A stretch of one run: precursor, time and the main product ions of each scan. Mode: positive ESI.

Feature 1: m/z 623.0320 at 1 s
289.9257   4
331.9382   7
351.9460   5
393.9613   13
413.9688   10
415.9641   9
455.9820   11
457.9777   4
475.9877   17
477.9841   28
478.9859   4
540.0029   79
541.0070   9
558.0147   28
559.0174   4
623.0320   100

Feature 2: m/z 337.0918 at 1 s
98.9305   7
101.9068   20
116.9461   13
119.9215   15
134.9602   9
137.9341   10
155.9505   15
176.9588   4
179.9341   22
197.9467   52
215.9606   100
216.9621   6
217.9616   7
274.9552   6
292.9698   22
337.0917   9

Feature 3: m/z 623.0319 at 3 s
289.9268   3
331.9389   7
351.9458   5
393.9612   11
413.9678   8
415.9633   9
455.9811   11
457.9775   4
475.9887   14
477.9825   24
540.0031   69
541.0044   9
558.0132   25
623.0320   100

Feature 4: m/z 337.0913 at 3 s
98.9310   11
101.9066   43
116.9447   10
119.9207   12
137.9367   10
152.9737   6
155.9478   14
179.9348   28
197.9478   71
198.9487   6
215.9598   100
217.9539   4
257.9564   5
274.9600   5
275.9688   4
292.9698   17
337.0924   5

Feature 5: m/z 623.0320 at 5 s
289.9265   4
331.9399   7
351.9475   6
393.9601   13
413.9683   12
415.9631   9
455.9814   16
475.9868   16
477.9837   27
478.9822   4
540.0024   75
541.0073   9
558.0139   28
623.0323   100

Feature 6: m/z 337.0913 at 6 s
98.9318   11
101.9069   25
116.9467   6
119.9202   11
134.9619   5
137.9346   14
152.9743   5
155.9487   14
179.9334   24
194.9730   6
196.9662   6
197.9479   67
199.9480   5
200.9322   5
215.9604   100
217.9565   7
274.9590   4
292.9691   24
337.0909   9

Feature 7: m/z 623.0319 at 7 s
289.9261   4
331.9401   7
351.9459   5
393.9613   14
413.9686   9
415.9639   10
455.9814   11
457.9767   4
475.9877   13
477.9838   29
540.0037   71
541.0067   8
558.0145   27
623.0323   100

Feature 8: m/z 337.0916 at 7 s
98.9326   6
101.9074   33
116.9458   8
119.9215   25
137.9353   5
152.9733   8
155.9503   10
176.9571   4
179.9344   26
196.9689   5
197.9471   60
198.9568   6
212.9854   6
215.9601   100
216.9613   7
217.9581   5
233.9776   5
257.9604   5
292.9690   10
337.0918   18

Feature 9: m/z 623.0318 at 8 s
289.9254   4
331.9406   7
351.9481   5
393.9602   12
413.9691   10
415.9646   9
455.9807   9
475.9879   14
477.9839   26
540.0024   71
541.0046   8
558.0146   25
623.0318   100

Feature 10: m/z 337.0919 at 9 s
98.9305   8
101.9067   23
116.9421   4
119.9207   15
134.9584   7
137.9331   10
155.9487   10
179.9346   11
182.9224   4
194.9731   7
196.9675   5
197.9470   53
198.9564   5
215.9604   100
217.9595   8
257.9567   5
292.9691   11
337.0938   10

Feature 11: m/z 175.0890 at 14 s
70.0140   100
71.0174   6
98.0151   5
98.9312   5
112.0452   8
116.0300   15
116.9459   7
130.0603   27
150.9367   8
152.9752   8
158.0597   9
175.0926   7

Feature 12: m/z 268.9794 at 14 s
104.9494   100
110.0292   54
116.0294   4
125.0335   5
153.0342   11
156.0083   5
156.0436   76
166.0307   7
175.0887   14
195.0480   17
211.0846   12
251.1304   7
255.1262   4

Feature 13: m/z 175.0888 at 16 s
70.0139   100
70.9993   5
72.0296   13
72.8865   4
84.0334   28
98.9324   15
116.0299   16
116.9454   9
130.0597   35
131.0616   4
134.9589   6
150.9352   7
152.9736   5
175.0898   8

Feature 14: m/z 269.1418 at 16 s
86.0493   7
95.0157   5
110.0297   100
111.0337   6
137.0093   13
153.0328   6
156.0437   66
157.0459   5
195.0499   5
211.0823   12

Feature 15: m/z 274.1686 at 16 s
70.0137   26
72.0303   19
84.0330   9
98.0159   5
112.0461   15
115.0459   10
116.0302   37
117.0340   4
130.0598   16
142.0622   5
150.9345   9
152.0729   4
153.0325   5
158.0604   25
175.0894   100
176.0921   7
214.1301   4
215.1132   7
239.1290   4
257.1406   10
274.1685   29

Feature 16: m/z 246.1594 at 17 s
70.0139   12
72.0298   9
84.0335   100
85.0369   4
98.0147   5
110.0286   5
112.0086   16
112.9939   15
116.0300   6
129.0642   9
130.0498   33
136.0395   5
136.9938   11
147.0791   15
155.0469   8
157.0662   6
158.0605   7
175.0887   9
185.0637   14
244.1201   4

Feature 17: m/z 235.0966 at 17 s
82.0046   10
84.0334   8
98.9315   20
110.0296   100
111.0330   6
116.9457   22
121.0007   4
132.9218   8
134.9593   12
148.9378   7
150.9338   16
152.9727   11
154.0406   6
162.0697   14
166.0291   4
166.9523   5
168.9492   4
194.9740   7
207.1002   8
217.0853   5
235.0964   39

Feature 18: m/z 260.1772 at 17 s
70.0141   10
84.0330   85
86.0490   52
98.0175   9
98.9310   66
116.9456   53
118.9796   12
123.0056   21
124.9613   18
129.0643   29
130.0489   100
131.0518   12
134.9594   35
136.0397   43
136.9939   10
147.0787   64
152.9732   23
155.0493   27
165.0239   21
181.0692   12
199.0809   12
200.9919   13

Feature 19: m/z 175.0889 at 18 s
70.0139   100
71.0182   5
71.9004   5
72.0300   6
84.0337   27
86.0489   5
98.9321   26
110.0295   10
116.0294   13
116.9458   22
130.0598   20
134.9597   24
150.9343   11
152.9740   15
175.0868   9

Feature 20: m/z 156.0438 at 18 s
72.8873   23
78.9725   89
80.9975   9
82.0035   31
83.0120   35
84.0331   75
90.9016   32
91.0082   89
92.0120   12
93.0002   27
95.0144   9
98.9315   18
107.0067   28
108.9172   10
110.0296   100
116.9466   13
119.0094   19
132.9212   10
134.9593   12
136.0393   36
150.9353   33
152.9729   10

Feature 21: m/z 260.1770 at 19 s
84.0335   80
86.0494   55
98.9315   31
116.9457   24
119.0093   13
123.0053   16
129.0638   22
130.0118   9
130.0484   100
131.0515   8
134.9600   17
136.0392   49
147.0105   9
147.0785   51
152.9733   14
155.0492   7
156.9946   6
165.0229   17
182.0530   7
182.9786   7
185.9650   13
200.9911   14

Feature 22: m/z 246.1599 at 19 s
70.0139   9
72.0306   4
84.0334   100
85.0364   6
110.0303   4
112.0101   18
112.9931   11
116.0302   4
118.9805   5
129.0643   9
130.0491   26
147.0776   12
155.0478   5
158.0612   4
175.0904   7
185.0646   8

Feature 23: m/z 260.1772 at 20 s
84.0332   100
85.0371   8
86.0494   52
98.9311   31
116.9452   24
119.0090   12
123.0051   21
129.0642   25
130.0486   85
131.0515   5
134.9596   20
136.0395   63
147.0100   12
147.0782   48
152.9728   14
155.0490   6
165.0230   22
182.0517   11
182.9787   4
185.9642   10
194.9919   5
200.9912   16

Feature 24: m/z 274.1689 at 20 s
70.0136   39
72.0301   11
84.0337   6
98.0157   10
112.0457   24
115.0457   6
116.0306   31
130.0597   14
132.9207   6
142.0623   5
150.9350   7
152.0744   9
157.0756   6
158.0603   26
175.0889   100
176.0924   8
198.0862   10
211.1313   8
214.1307   5
215.1147   13
257.1407   23
274.1694   43

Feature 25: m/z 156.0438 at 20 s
70.0135   12
72.8874   15
78.9724   71
82.0061   11
83.0121   25
84.0331   68
90.9021   20
91.0083   100
92.9985   25
95.0055   8
98.9309   16
107.0065   28
108.9172   11
110.0295   63
116.9452   17
118.0221   8
119.0094   24
130.0491   6
132.9210   13
134.9600   12
136.0394   32
150.9348   26

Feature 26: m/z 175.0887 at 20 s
70.0141   100
72.0299   21
84.0328   76
85.9587   8
86.0496   8
90.9024   13
94.9638   19
98.0166   7
98.9316   83
103.9719   7
110.0295   19
112.0456   9
115.9631   15
116.0310   22
116.9449   57
124.9714   10
130.0596   26
132.9225   11
134.9594   60
150.9346   23
152.9736   29
175.0905   11

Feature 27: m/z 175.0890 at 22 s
70.0139   80
71.0172   5
72.0290   15
72.8864   9
83.9962   5
84.0333   100
85.0371   12
86.0493   11
90.9008   6
94.9638   6
98.9314   36
110.0294   14
116.0307   15
116.9457   45
117.9502   7
124.9720   8
129.0643   7
130.0584   25
132.9214   9
134.9602   22
150.9352   24
152.9733   29

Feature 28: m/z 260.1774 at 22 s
84.0332   100
85.0367   5
86.0493   12
98.9314   10
116.9458   7
119.0098   8
123.0049   8
129.0643   8
130.0123   5
130.0491   18
134.9596   7
136.0392   24
147.0096   4
147.0786   11
152.9732   4
165.0232   10
182.0522   4
243.1492   5

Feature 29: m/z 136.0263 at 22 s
82.0042   6
83.0124   11
91.0080   4
91.9787   20
92.9992   8
93.9956   8
109.0091   7
109.9935   13
110.0297   25
118.9955   100
119.9984   7
136.0253   51

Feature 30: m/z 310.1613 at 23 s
84.0332   100
85.0370   9
91.0080   6
110.0295   8
119.0090   8
129.0648   15
130.0487   19
136.0393   56
137.0435   5
147.0781   16
165.0222   4
293.1320   8
310.1610   6

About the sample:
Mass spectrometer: impact HD
Setting: growth temperature 28 C
Run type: medium control
Medium: DSMZ medium 830
Extract: methanol
Title: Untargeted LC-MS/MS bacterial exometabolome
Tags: Natural products
Repository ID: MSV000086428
